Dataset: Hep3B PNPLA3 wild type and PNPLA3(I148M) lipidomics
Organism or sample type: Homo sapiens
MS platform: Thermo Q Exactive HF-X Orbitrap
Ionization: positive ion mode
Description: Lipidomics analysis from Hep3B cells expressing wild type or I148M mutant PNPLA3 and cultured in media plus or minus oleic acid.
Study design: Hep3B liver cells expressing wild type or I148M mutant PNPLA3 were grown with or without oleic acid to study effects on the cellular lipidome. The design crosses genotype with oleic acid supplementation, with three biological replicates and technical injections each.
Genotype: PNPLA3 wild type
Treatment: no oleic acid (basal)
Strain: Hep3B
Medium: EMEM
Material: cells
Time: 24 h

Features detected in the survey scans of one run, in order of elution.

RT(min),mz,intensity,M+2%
10.78,737.6397,3.4e6,-
10.78,760.6287,2.6e6,-
10.78,1451.0884,1.2e6,-
10.78,709.5832,1.2e6,-
10.79,706.1925,2.3e6,-
10.79,712.5454,1.8e6,-
10.79,706.8681,1.4e6,-
10.79,1412.9709,1.2e6,-
10.81,1538.1145,6.5e6,-
10.81,701.0831,5.2e6,-
10.81,712.0559,4.8e6,-
10.81,722.5529,3.9e6,-
10.81,710.5485,3.7e6,-
10.81,1487.0846,1.4e6,-
10.82,1489.1022,3.2e6,-
10.82,713.0736,2.3e6,-
10.83,786.5009,5.3e6,-
10.83,1570.0828,3.7e6,-
10.83,706.6517,2.1e6,-
10.83,1541.1257,1.2e6,-
10.85,878.5751,3.1e6,-
10.85,1597.1040,1.7e6,-
10.86,520.5089,4.5e6,-
10.86,601.5188,2.6e6,-
10.86,715.5098,1.3e6,-
10.88,1546.0823,1.7e6,-
10.88,627.5332,1.7e6,-
10.88,905.5957,1.6e6,-
10.89,820.5858,5.5e6,-
10.91,650.5224,3.3e6,-
10.91,732.6962,2.9e6,-
10.91,339.2890,1.4e6,-
10.92,732.4329,3.5e6,-
10.92,770.5071,2.5e6,-
10.92,1486.0814,1.8e6,-
10.94,1476.0927,1.6e6,-
10.95,664.4918,3.0e6,-
10.95,1580.0686,2.8e6,-
10.97,649.5195,5.9e6,-
10.97,214.4029,4.3e6,-
10.98,1572.1025,4.2e6,57
10.98,1643.1091,3.8e6,71
11.00,911.5652,5.6e6,-
11.00,739.4032,4.0e6,-
11.00,727.7799,3.9e6,-
11.00,732.4092,3.1e6,-
11.00,1548.0964,2.9e6,-
11.00,797.5868,2.5e6,-
11.00,722.5092,2.1e6,-
11.01,302.7925,1.8e6,-
11.01,1693.1231,1.7e6,-
11.02,1488.0979,3.7e6,-
11.02,812.5450,2.2e6,-
11.04,776.2032,5.6e6,-
11.04,789.0147,5.4e6,-
11.04,678.5431,3.0e6,-
11.04,777.1971,2.7e6,-
11.04,768.5517,2.5e6,-
11.04,782.1535,2.4e6,-
11.05,805.5541,6.0e6,-
11.05,884.6152,4.2e6,-
11.05,214.4061,3.5e6,-
11.07,783.4873,6.1e6,-
11.07,1518.1292,3.6e6,-
11.07,748.5257,2.3e6,-
11.07,1536.0966,2.3e6,-
11.07,786.5270,2.2e6,-
11.07,759.6140,1.9e6,-
11.08,1590.1474,6.6e6,-
11.08,782.9634,2.6e6,-
11.10,783.5041,4.9e6,-
11.10,733.4792,4.6e6,-
11.10,778.5368,2.7e6,-
11.10,1646.1289,1.2e6,-
11.11,864.5668,1.4e6,-
11.13,214.4025,4.2e6,-
11.14,603.5343,6.5e6,-
11.14,1591.1507,6.0e6,-
11.14,681.6513,2.0e6,-
11.14,732.3891,1.8e6,-
11.14,908.6277,1.3e6,-
11.16,863.5624,2.8e6,-
11.16,862.5589,1.9e6,-
11.17,1430.0207,4.1e6,33
11.17,1568.0834,3.5e6,62
11.17,1448.0679,3.1e6,65
11.17,1595.1048,1.8e6,-
11.17,1645.1239,1.7e6,-
11.17,766.5718,1.7e6,-
11.18,651.5348,6.9e6,-
11.18,1618.1013,2.8e6,-
11.21,576.5067,2.9e6,-
11.21,830.5673,2.0e6,-
11.23,1456.0370,6.5e6,38
11.23,842.5690,5.6e6,-
11.23,1603.0780,3.1e6,-
11.23,506.4932,2.4e6,-
11.23,792.5891,1.7e6,-
11.23,732.6750,1.7e6,-
11.24,741.4480,2.8e6,-
